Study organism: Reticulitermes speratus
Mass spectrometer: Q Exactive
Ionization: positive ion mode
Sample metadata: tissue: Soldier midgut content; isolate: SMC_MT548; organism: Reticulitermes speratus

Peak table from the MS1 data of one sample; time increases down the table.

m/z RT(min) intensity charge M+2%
414.173 25.66 4.5e4 - -
518.419 25.66 3.5e4 - -
304.230 25.69 6.4e4 - -
480.301 25.69 5.4e4 - -
421.322 25.69 5.1e4 - -
617.280 25.69 4.8e4 - -
516.426 25.72 7.1e4 - -
260.194 25.72 3.6e4 - -
456.326 25.72 3.0e4 - -
318.228 25.72 2.7e4 - -
423.252 25.75 4.3e4 - -
379.098 25.75 3.5e4 - -
307.256 25.75 2.3e4 - -
519.489 25.78 8.9e4 - -
464.373 25.78 5.4e4 - -
298.073 25.78 4.5e4 - -
304.192 25.78 3.6e4 - -
251.047 25.82 2.7e4 - -
290.913 25.85 5.4e4 - -
357.236 25.85 4.9e4 - -
222.113 25.85 4.1e4 - -
573.901 25.88 1.1e5 - -
295.956 25.88 9.9e4 - -
379.249 25.88 6.8e4 - -
304.266 25.88 6.6e4 - -
477.224 25.88 6.5e4 - -
740.465 25.88 5.4e4 - -
442.301 25.88 5.3e4 - -
258.899 25.88 4.4e4 - -
392.994 25.88 3.8e4 - -
319.872 25.88 3.1e4 - -
463.321 25.91 1.2e5 - -
506.255 25.91 1.1e5 - -
303.305 25.91 9.7e4 - -
383.400 25.91 9.6e4 - -
514.369 25.91 7.2e4 - -
438.267 25.91 6.6e4 - -
533.843 25.91 6.3e4 - -
254.248 25.91 6.3e4 - -
466.374 25.91 6.3e4 - -
613.183 25.91 6.0e4 - -
760.221 25.91 5.7e4 - -
242.925 25.91 5.0e4 - -
487.288 25.91 4.8e4 - -
318.908 25.91 4.4e4 - -
466.308 25.91 4.2e4 - -
293.884 25.91 3.8e4 - -
338.415 25.95 1.1e5 - -
468.304 25.95 9.5e4 - -
384.347 25.95 8.7e4 - -
282.279 25.95 7.2e4 - -
574.244 25.95 5.8e4 - -
696.438 25.95 5.7e4 - -
494.304 25.95 5.5e4 - -
240.232 25.95 4.6e4 - -
658.510 25.95 4.3e4 - -
335.971 25.95 3.2e4 - -
306.264 25.95 2.9e4 - -
500.426 25.98 8.0e4 - -
679.334 25.98 7.8e4 - -
490.318 25.98 6.4e4 - -
316.002 25.98 6.4e4 - -
423.777 25.98 6.0e4 - -
302.933 25.98 5.3e4 - -
305.215 25.98 5.0e4 - -
609.388 25.98 4.8e4 - -
241.204 25.98 4.4e4 - -
342.963 25.98 3.4e4 - -
264.961 25.98 3.0e4 - -
401.262 26.01 6.9e4 - -
385.220 26.01 5.1e4 - -
476.307 26.01 4.1e4 - -
288.922 26.04 7.6e4 - -
394.353 26.04 3.0e4 - -
304.230 26.06 6.3e4 - -
304.192 26.06 3.7e4 - -
256.263 26.06 2.3e4 - -
286.927 26.06 2.3e4 - -
304.234 26.13 3.9e4 - -
249.185 26.19 2.3e4 - -
260.154 26.19 2.3e4 - -
304.302 26.22 2.5e4 - -
289.990 26.22 2.4e4 - -
312.326 26.24 2.4e4 - -
532.434 26.30 1.2e5 1 -
548.408 26.30 1.2e5 1 -
325.292 26.30 3.5e4 - -
464.431 26.30 2.9e4 - -
386.254 26.30 2.5e4 - -
441.889 26.30 2.4e4 - -
395.277 26.30 2.3e4 - -
323.957 26.30 2.3e4 - -
378.978 26.33 2.8e4 - -
335.222 26.33 2.7e4 - -
744.482 26.36 5.7e4 - -
319.055 26.36 2.4e4 - -
369.125 26.36 2.2e4 - -
727.454 26.39 2.9e4 - -
682.525 26.39 2.4e4 - -
415.342 26.39 2.3e4 - -
832.242 26.41 2.3e4 - -
335.033 26.44 3.4e4 - -
304.307 26.44 2.6e4 - -
318.228 26.44 2.5e4 - -
761.221 26.63 2.3e4 - -
304.176 26.66 4.1e4 - -
307.256 26.69 2.6e4 - -
356.909 26.69 2.3e4 - -
290.913 26.75 5.1e4 - -
420.405 26.75 3.0e4 - -
332.960 26.75 2.5e4 - -
306.894 26.75 2.4e4 - -
230.124 26.77 3.5e4 - -
304.191 26.77 3.3e4 - -
828.516 26.77 2.6e4 - -
304.308 26.77 2.3e4 - -
364.358 26.83 3.0e4 - -
254.031 26.83 2.3e4 - -
300.024 26.83 2.3e4 - -
960.594 26.85 2.5e4 - -
414.431 26.88 4.7e4 - -
373.963 26.88 3.2e4 - -
555.354 26.88 2.5e4 - -
425.914 26.88 2.5e4 - -
561.416 26.88 2.4e4 - -
278.893 26.88 2.3e4 - -
304.234 26.91 4.8e4 - -
708.541 26.91 3.1e4 - -
315.141 26.91 2.3e4 - -
478.426 26.93 5.8e4 - -
377.018 26.96 2.9e4 - -
746.563 26.96 2.3e4 - -
285.969 27.02 3.8e4 - -
289.063 27.02 3.5e4 - -
519.489 27.02 3.0e4 - -
251.047 27.02 2.8e4 - -
828.517 27.02 2.4e4 - -
955.571 27.04 7.9e4 1 -
416.373 27.07 8.5e4 1 -
399.347 27.07 7.7e4 1 -
350.982 27.07 2.8e4 - -
387.028 27.07 2.3e4 - -
741.469 27.10 3.4e4 - -
260.154 27.10 3.1e4 - -
323.932 27.10 3.0e4 - -
361.913 27.10 2.7e4 - -
313.144 27.10 2.4e4 - -
238.907 27.13 2.7e4 - -
280.300 27.13 2.6e4 - -
309.055 27.16 2.6e4 - -
376.379 27.16 2.3e4 - -
777.234 27.19 1.1e5 1 31
676.298 27.19 3.2e4 - -
960.596 27.24 2.5e4 - -
471.287 27.27 2.7e4 - -
587.513 27.27 2.3e4 - -
304.234 27.32 4.2e4 - -
254.881 27.32 2.3e4 - -
433.331 27.35 8.6e4 1 -
298.073 27.35 3.8e4 - -
926.559 27.35 2.7e4 - -
455.313 27.35 2.6e4 - -
624.236 27.35 2.5e4 - -
493.350 27.35 2.3e4 - -
546.488 27.43 6.7e4 - -
264.976 27.43 3.1e4 - -
262.069 27.43 2.3e4 - -
614.484 27.46 3.8e4 - -
790.588 27.49 2.4e4 - -
279.232 27.49 2.4e4 - -
395.277 27.52 3.1e4 - -
338.009 27.55 2.5e4 - -
327.253 27.58 2.3e4 - -
562.424 27.60 2.9e4 - -
433.214 27.60 2.3e4 - -
321.247 27.65 3.6e4 - -
784.490 27.65 3.4e4 - -
352.357 27.68 7.2e4 - -
401.764 27.68 2.6e4 - -
754.523 27.72 2.8e4 - -
332.948 27.72 2.4e4 - -
491.457 27.78 5.2e4 - -
492.460 27.81 3.8e4 - -
462.431 27.92 3.2e4 - -
555.855 27.94 2.6e4 - -
761.221 27.94 2.5e4 - -
345.131 27.97 2.4e4 - -
614.484 28.00 3.2e4 - -
249.155 28.00 2.4e4 - -
653.415 28.02 2.4e4 - -
328.011 28.02 2.4e4 - -
304.303 28.05 2.4e4 - -
882.571 28.07 3.2e4 - -
550.218 28.07 2.6e4 - -
832.241 28.16 2.5e4 - -
304.230 28.19 6.4e4 - -
279.032 28.19 2.5e4 - -
393.315 28.22 3.5e4 - -
433.214 28.22 2.6e4 - -
452.322 28.22 2.5e4 - -
